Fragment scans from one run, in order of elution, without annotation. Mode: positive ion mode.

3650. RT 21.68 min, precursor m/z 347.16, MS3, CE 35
strong (>30%): 153.8761 184.9467
medium (5-30%): 202.8734

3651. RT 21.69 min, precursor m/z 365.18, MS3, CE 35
strong (>30%): 203.0919 305.1420 347.1360
medium (5-30%): 245.1323
weak (<5%): 315.0812

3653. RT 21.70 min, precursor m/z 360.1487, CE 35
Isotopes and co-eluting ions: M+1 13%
strong (>30%): 325.0089
medium (5-30%): 324.3926 342.2432 343.0722
weak (<5%): 288.7737

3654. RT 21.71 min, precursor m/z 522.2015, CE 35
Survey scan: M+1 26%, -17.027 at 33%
strong (>30%): 325.3205 473.4556 486.5664 487.2402 504.1831 504.7940
medium (5-30%): 300.0484 383.1652

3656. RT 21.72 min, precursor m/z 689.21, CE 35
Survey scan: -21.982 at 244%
strong (>30%): 509.2397 527.3066 629.3351
medium (5-30%): 347.1127 365.2729 467.3889 510.2968 630.4467 671.2547
weak (<5%): 528.2311

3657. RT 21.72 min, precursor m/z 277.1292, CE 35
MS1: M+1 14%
strong (>30%): 231.1145 259.1284
medium (5-30%): 109.9381 156.0394 192.0257 215.1624 235.1893

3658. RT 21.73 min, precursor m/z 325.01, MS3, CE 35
strong (>30%): 162.8284 270.9958 289.0135
medium (5-30%): 145.0851 173.6156 252.6844

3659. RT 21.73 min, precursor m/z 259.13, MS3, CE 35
strong (>30%): 215.1379 231.2010
medium (5-30%): 192.0713

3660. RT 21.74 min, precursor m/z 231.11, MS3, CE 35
strong (>30%): 160.0903 213.1310 214.1673
medium (5-30%): 172.0976 186.0126
weak (<5%): 149.0239

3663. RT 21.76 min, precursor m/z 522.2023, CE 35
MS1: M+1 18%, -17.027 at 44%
strong (>30%): 325.0126 486.9083 504.4278
medium (5-30%): 360.9964 409.9307 451.4726 505.0557 512.5427

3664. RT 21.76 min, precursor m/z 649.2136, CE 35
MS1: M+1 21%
strong (>30%): 475.4149 613.2592

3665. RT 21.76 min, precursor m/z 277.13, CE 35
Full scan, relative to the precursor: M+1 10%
strong (>30%): 231.1742 259.0722
medium (5-30%): 109.8996 156.1141 191.9942 215.1325 235.2291
weak (<5%): 210.1605

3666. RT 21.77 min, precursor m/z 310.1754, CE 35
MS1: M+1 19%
strong (>30%): 195.0699 196.0968 213.0914 214.1372
medium (5-30%): 115.8511 125.8728 126.8982 294.2884
weak (<5%): 98.0130

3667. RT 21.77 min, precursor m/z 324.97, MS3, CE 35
strong (>30%): 144.7984 162.9685 270.8859
medium (5-30%): 270.0427 288.9810
weak (<5%): 126.8129

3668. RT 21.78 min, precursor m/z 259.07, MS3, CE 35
strong (>30%): 215.1916 231.1609
medium (5-30%): 192.0999 240.9414

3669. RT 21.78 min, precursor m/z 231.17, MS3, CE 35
strong (>30%): 160.0369 213.1541 214.1383

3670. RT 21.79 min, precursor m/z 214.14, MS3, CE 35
strong (>30%): 69.9875 116.0176
medium (5-30%): 71.0402 117.0352

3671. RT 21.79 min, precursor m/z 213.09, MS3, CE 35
strong (>30%): 69.9109 115.9667

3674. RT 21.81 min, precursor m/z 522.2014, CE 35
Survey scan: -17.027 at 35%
strong (>30%): 324.9532 486.8351 504.5952
medium (5-30%): 342.3237
weak (<5%): 360.1923 485.4431

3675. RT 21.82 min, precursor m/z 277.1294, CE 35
strong (>30%): 231.0848 259.1351
medium (5-30%): 110.0294 156.0366 192.0466 215.1545 235.1421

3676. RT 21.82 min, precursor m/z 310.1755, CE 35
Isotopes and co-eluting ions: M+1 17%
strong (>30%): 195.0343 195.9852 213.0766 214.1339
medium (5-30%): 115.9878 125.9034 127.0294 182.1322 292.9760

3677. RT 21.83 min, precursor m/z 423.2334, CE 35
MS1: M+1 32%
strong (>30%): 310.1866
medium (5-30%): 315.1631 365.0320 387.2523 405.2421
weak (<5%): 265.2543 361.8438

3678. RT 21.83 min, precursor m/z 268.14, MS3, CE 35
strong (>30%): 212.0494
medium (5-30%): 252.1841

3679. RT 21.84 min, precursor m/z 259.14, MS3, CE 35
strong (>30%): 215.0995 231.1495
medium (5-30%): 192.1249

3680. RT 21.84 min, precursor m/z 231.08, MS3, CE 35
strong (>30%): 160.0640 213.0872 214.1526
weak (<5%): 172.1381

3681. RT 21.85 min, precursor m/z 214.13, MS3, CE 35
strong (>30%): 116.0984 116.9535
medium (5-30%): 69.9921 70.9925 141.8240
weak (<5%): 95.0245

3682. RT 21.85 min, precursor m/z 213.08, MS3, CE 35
strong (>30%): 70.0434 116.0763
medium (5-30%): 177.1051

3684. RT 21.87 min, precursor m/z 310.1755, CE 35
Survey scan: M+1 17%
strong (>30%): 195.0437 213.0625
medium (5-30%): 125.9117
weak (<5%): 115.9539

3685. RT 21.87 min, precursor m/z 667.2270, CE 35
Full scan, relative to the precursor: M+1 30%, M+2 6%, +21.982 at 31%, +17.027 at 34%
strong (>30%): 354.2017 382.3922 648.8547
medium (5-30%): 352.2794 457.1304 469.1126 487.0199 503.1934 504.8339 650.0494

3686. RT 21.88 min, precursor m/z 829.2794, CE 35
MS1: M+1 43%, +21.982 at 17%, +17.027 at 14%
strong (>30%): 606.5522 695.0070 727.2026 739.0157 810.3488
medium (5-30%): 648.8890 668.2856 682.1191 729.1210

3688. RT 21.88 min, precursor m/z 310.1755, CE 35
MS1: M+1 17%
strong (>30%): 194.9765 195.9901 213.0741 214.0960
medium (5-30%): 115.9876 126.8830
weak (<5%): 293.0795

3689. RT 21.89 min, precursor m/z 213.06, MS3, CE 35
strong (>30%): 115.9866
medium (5-30%): 70.0069

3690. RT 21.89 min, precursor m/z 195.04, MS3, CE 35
strong (>30%): 125.9107
medium (5-30%): 166.9267

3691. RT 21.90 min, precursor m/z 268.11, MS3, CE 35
strong (>30%): 212.0277

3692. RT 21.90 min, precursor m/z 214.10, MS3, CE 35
strong (>30%): 115.9416 116.9893
medium (5-30%): 69.8592 70.9651

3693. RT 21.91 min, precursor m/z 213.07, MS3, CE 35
strong (>30%): 69.9696 116.0072

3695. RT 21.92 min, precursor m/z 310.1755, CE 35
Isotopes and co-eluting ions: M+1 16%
strong (>30%): 195.0011 213.0717
medium (5-30%): 115.9985 125.9000

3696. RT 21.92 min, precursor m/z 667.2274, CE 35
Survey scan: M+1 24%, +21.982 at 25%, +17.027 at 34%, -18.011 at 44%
strong (>30%): 451.4724 486.7200 527.2339 576.1917 649.0287 650.4365
medium (5-30%): 324.8771 347.9554 425.1200 458.0885 502.2463 514.5048 536.6661 556.3406 569.0037 603.8299 658.7958
weak (<5%): 398.8284

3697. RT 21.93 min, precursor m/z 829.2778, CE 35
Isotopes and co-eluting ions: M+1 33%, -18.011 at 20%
strong (>30%): 324.9208 682.0576 811.2253
medium (5-30%): 739.2101

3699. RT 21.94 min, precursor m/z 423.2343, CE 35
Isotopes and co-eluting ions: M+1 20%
strong (>30%): 310.3163 365.2166 405.2090
medium (5-30%): 377.4015 387.1074

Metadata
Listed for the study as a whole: food metagenome, blank sample
Instrument: LTQ-FT (Thermo Fisher Scientific)
Run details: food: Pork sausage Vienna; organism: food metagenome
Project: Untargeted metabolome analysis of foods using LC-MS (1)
